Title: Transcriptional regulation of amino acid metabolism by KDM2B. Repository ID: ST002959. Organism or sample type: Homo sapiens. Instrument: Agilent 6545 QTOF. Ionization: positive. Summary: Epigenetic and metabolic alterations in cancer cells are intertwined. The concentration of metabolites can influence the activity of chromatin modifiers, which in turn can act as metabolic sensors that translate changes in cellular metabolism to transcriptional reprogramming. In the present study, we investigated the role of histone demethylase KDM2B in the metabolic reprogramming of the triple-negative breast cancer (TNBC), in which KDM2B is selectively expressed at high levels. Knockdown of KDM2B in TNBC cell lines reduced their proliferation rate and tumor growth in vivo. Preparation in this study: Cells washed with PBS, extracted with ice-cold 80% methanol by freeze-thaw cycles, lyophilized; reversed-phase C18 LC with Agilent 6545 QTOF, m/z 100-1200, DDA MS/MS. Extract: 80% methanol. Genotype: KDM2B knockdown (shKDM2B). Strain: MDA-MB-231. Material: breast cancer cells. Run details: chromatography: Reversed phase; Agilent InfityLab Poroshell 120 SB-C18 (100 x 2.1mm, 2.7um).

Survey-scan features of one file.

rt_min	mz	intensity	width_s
1.59	109.1013	2.3e5	160
1.59	354.5434	2.1e5	3
1.59	351.0959	2.1e5	3
1.59	806.0566	1.7e5	3
1.59	612.5137	1.7e5	3
1.60	359.5210	1.1e6	3
1.60	178.9631	9.7e5	6
1.60	306.1656	7.6e5	3
1.60	686.5977	7.4e5	3
1.60	691.0732	7.4e5	4
1.60	718.0364	5.5e5	3
1.60	762.0927	3.6e5	4
1.60	343.5526	3.3e5	3
1.60	696.1415	1.9e5	3
1.61	112.0506	1.3e6	3
1.61	228.0971	6.9e5	3
1.61	178.0859	5.4e5	6
1.61	300.1197	3.0e5	3
1.61	354.0953	2.5e5	10
1.63	993.1806	8.7e5	3
1.63	513.0628	8.1e5	3
1.63	512.5589	2.7e5	3
1.63	169.1220	2.6e5	7
1.63	208.0809	2.6e5	5
1.63	513.5645	2.4e5	3
1.63	131.0530	2.2e5	17
1.63	148.9737	2.0e5	10
1.63	681.1204	1.7e5	4
1.63	1025.1171	1.7e5	3
1.64	139.0499	7.5e5	3
1.64	639.1531	7.3e5	6
1.64	659.1379	5.7e5	7
1.64	1100.7690	3.5e5	2
1.64	946.7268	3.4e5	3
1.64	444.4589	2.9e5	159
1.64	111.0441	2.2e5	25
1.64	867.9983	2.0e5	7
1.64	412.4044	1.9e5	35
1.64	387.3644	1.9e5	15
1.64	263.0872	1.7e5	3
1.64	269.2834	1.6e5	34
1.65	153.1270	1.8e5	3
1.65	735.1192	1.7e5	5
1.65	432.4502	1.7e5	9
1.65	540.1608	1.6e5	5
1.66	324.0850	1.2e6	5
1.66	162.0217	6.4e5	4
1.66	647.1641	5.8e5	4
1.66	307.0827	4.3e5	5
1.66	245.0586	3.6e5	5
1.66	322.0697	2.8e5	4
1.66	356.0744	2.7e5	7
1.66	321.0858	2.5e5	4
1.66	173.0908	2.3e5	5
1.66	331.3026	1.8e5	11
1.66	933.7496	1.8e5	4
1.66	191.1457	1.8e5	24
1.67	944.2383	4.7e5	5
1.67	1075.7989	4.1e5	3
1.67	508.1712	3.5e5	3
1.67	976.1766	3.2e5	5
1.67	120.9808	3.1e5	5
1.67	653.1251	2.8e5	5
1.67	151.0750	2.6e5	23
1.67	274.1035	2.6e5	4
1.67	1086.7873	2.5e5	3
1.67	95.0858	2.5e5	61
1.67	155.1063	2.1e5	25
1.67	392.0421	2.0e5	8
1.67	152.0702	1.6e5	7
1.68	158.0443	5.4e5	5
1.68	668.0858	4.0e5	5
1.68	361.0011	3.5e5	7
1.68	247.1397	3.1e5	3
1.70	198.0369	1.1e6	5
1.70	251.0688	1.1e6	5
1.70	221.9816	1.0e6	7
1.70	408.0159	7.0e5	8
1.70	207.9659	4.8e5	7
1.70	412.1375	3.0e5	3
1.70	379.1277	3.0e5	5
1.70	393.0288	2.9e5	7
1.70	199.1689	2.6e5	76
1.70	254.5891	2.3e5	4
1.70	451.0332	2.3e5	3
1.70	380.0208	1.6e5	8
1.71	101.0034	6.9e5	5
1.71	397.9862	4.5e5	5
1.71	222.9895	4.3e5	5
1.71	208.9737	3.3e5	7
1.71	113.0209	3.2e5	3
1.71	383.9925	3.0e5	6
1.71	233.9813	2.3e5	3
1.71	203.2225	2.1e5	8
1.71	188.9681	1.8e5	4
1.71	194.1173	1.7e5	9
1.72	135.0026	6.8e5	4
1.72	80.0250	4.9e5	5
1.72	459.9864	2.7e5	5
1.72	650.9443	2.1e5	5
1.72	473.1358	2.0e5	3
1.73	241.0789	9.7e5	5
1.73	282.1189	4.1e5	4
1.73	302.1211	2.8e5	5
1.73	212.9451	2.0e5	5
1.73	500.1536	1.6e5	6
1.74	368.1479	4.8e5	4
1.74	257.0531	1.8e5	3
1.74	511.0616	1.6e5	3
1.75	188.0345	9.5e5	6
1.75	194.0218	5.2e5	3
1.75	239.9539	2.1e5	4
1.75	206.1016	1.7e5	4
1.75	271.9645	1.6e5	3
1.76	175.0896	1.4e6	29
1.76	187.1258	6.5e5	36
1.76	395.4053	6.3e5	115
1.76	508.0023	5.5e5	21
1.76	198.0967	3.3e5	15
1.76	365.1118	3.1e5	5
1.76	229.1538	2.9e5	6
1.76	264.1547	2.1e5	7
1.78	180.0684	7.7e5	7
1.78	342.0849	2.6e5	3
1.79	322.1054	6.7e5	6
1.79	233.1126	4.4e5	5
1.79	201.0862	3.1e5	5
1.79	111.0076	2.7e5	4
1.79	450.2362	2.7e5	3
1.79	255.0804	1.9e5	3
1.79	429.0238	1.6e5	5
1.79	126.0548	1.6e5	42
1.80	129.0181	1.3e6	6
1.80	147.0285	8.7e5	4
1.80	139.0023	8.3e5	6
1.80	236.9973	7.8e5	7
1.80	247.1282	6.2e5	4
1.80	189.1227	5.3e5	4
1.80	157.0128	4.2e5	5
1.80	155.0812	3.9e5	4
1.80	407.0419	3.9e5	5
1.80	366.0962	3.8e5	6
1.80	225.6220	3.7e5	3
1.80	282.9297	3.5e5	6
1.80	278.9791	2.4e5	7
1.80	438.9794	2.3e5	5
1.80	509.1549	1.9e5	5
1.80	276.9857	1.8e5	6
1.81	292.9585	1.0e6	6
1.81	405.2080	5.7e5	4
1.81	160.1439	5.2e5	5
1.81	291.9504	4.7e5	7
1.81	344.0906	3.8e5	4
1.81	230.9897	2.6e5	4
1.81	174.1274	2.4e5	40
1.81	196.1805	2.0e5	6
1.81	314.9403	1.8e5	7
1.81	245.0759	1.6e5	6
1.81	323.9763	1.6e5	6
1.82	291.0819	3.1e5	6
1.82	224.6143	2.0e5	3
1.82	208.0632	1.9e5	3
1.82	153.0906	1.8e5	6
1.83	133.0792	1.0e6	41
1.83	250.0369	5.6e5	8
1.83	304.1129	3.2e5	5
1.83	89.0794	2.1e5	48
1.85	492.1248	1.2e6	6
1.85	267.1006	5.9e5	4
1.85	524.0628	3.6e5	6
1.85	152.9688	1.6e5	6
1.86	248.1484	5.9e5	5
1.86	119.0855	4.1e5	33
1.86	327.0074	1.9e5	57
1.87	140.9396	2.5e5	12
1.88	134.0597	5.3e5	4
1.88	436.1483	3.9e5	5
1.88	187.0074	2.1e5	13
1.88	209.0960	2.1e5	4
1.88	113.0598	1.7e5	16
1.89	590.4768	5.3e5	4
1.89	154.0859	3.7e5	4
1.89	278.5719	2.2e5	6
1.89	230.9343	2.1e5	4
1.89	168.9192	1.7e5	7
1.90	328.1055	7.4e5	7
1.90	310.0949	5.3e5	8
1.90	186.0578	4.4e5	6
1.91	124.0967	6.0e5	4
1.91	107.0703	3.5e5	6
1.93	314.0834	6.9e5	6
1.93	202.1797	2.7e5	5
1.94	96.0422	6.7e5	5
1.94	129.1024	3.4e5	6
1.94	206.0106	2.8e5	3
1.94	251.9714	2.5e5	8
1.94	205.0026	1.8e5	8
1.95	425.1042	6.9e5	9
1.95	348.9874	4.5e5	5
1.95	410.1163	3.0e5	4
